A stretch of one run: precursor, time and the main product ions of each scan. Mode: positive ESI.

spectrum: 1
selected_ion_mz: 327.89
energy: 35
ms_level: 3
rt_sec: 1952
x: [170.0543,244.1557,255.1986,283.1697,305.3881,256.2713,171.0833,318.8831,226.1487,271.1938]
rel_int: [100,49,21,18,14,13,12,11,8,7]

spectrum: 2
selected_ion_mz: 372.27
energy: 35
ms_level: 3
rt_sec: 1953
x: [354.2630,355.3087]
rel_int: [100,77]

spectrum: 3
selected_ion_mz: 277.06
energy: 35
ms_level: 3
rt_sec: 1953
x: [249.0930]
rel_int: [100]

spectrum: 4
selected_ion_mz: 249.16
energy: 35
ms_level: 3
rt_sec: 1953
x: [204.1543,135.9000,86.0253,164.0195,57.3138]
rel_int: [100,61,5,5,4]

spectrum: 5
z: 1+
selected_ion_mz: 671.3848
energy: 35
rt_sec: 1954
x: [428.3106,355.3551,300.0815,272.1136,354.2991,244.1315,411.3284,372.2153,255.1452,654.5197]
rel_int: [100,51,43,39,33,22,22,22,21,21]

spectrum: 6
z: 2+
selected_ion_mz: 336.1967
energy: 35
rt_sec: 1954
x: [327.7973,372.2651,300.0927,485.4818,272.2810]
rel_int: [100,7,5,4,3]

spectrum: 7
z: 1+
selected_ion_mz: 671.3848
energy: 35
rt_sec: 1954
x: [428.2478,355.2582,300.0632,354.2966,429.2551,272.2034,372.2452,411.1879,654.5217,255.1327]
rel_int: [100,52,49,40,35,35,27,26,24,19]

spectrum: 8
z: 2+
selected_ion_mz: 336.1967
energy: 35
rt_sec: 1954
x: [327.9182,372.2626,300.1025,272.1842]
rel_int: [100,7,5,3]

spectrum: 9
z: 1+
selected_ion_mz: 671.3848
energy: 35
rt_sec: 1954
x: [429.2538,355.2642,428.2611,356.2325,354.2590,300.1468,301.1722,273.1690,272.2571,654.9638]
rel_int: [100,67,47,42,37,37,34,32,29,20]

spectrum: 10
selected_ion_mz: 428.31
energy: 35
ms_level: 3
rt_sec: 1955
x: [300.1579,411.3082,280.1301,272.2682,383.3603,299.5385,400.2353,282.4948,410.2254,296.9025]
rel_int: [100,87,59,37,14,10,7,7,7,7]

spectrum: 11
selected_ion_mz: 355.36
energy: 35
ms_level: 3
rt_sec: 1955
x: [310.2823,146.9608,181.0015,338.3574,129.1612,209.2049,337.3107,130.0848,195.1082,215.1953]
rel_int: [100,51,45,34,34,31,28,27,14,10]

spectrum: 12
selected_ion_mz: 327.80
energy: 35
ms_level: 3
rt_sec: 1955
x: [170.0114,244.2048,283.1392,255.1758,226.1229,305.0919,319.0735,256.1965,129.0727,281.1142]
rel_int: [100,37,27,18,15,12,11,8,7,7]

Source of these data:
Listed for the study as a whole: food metagenome, blank sample
Acquired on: LTQ-FT (Thermo Fisher Scientific)
Run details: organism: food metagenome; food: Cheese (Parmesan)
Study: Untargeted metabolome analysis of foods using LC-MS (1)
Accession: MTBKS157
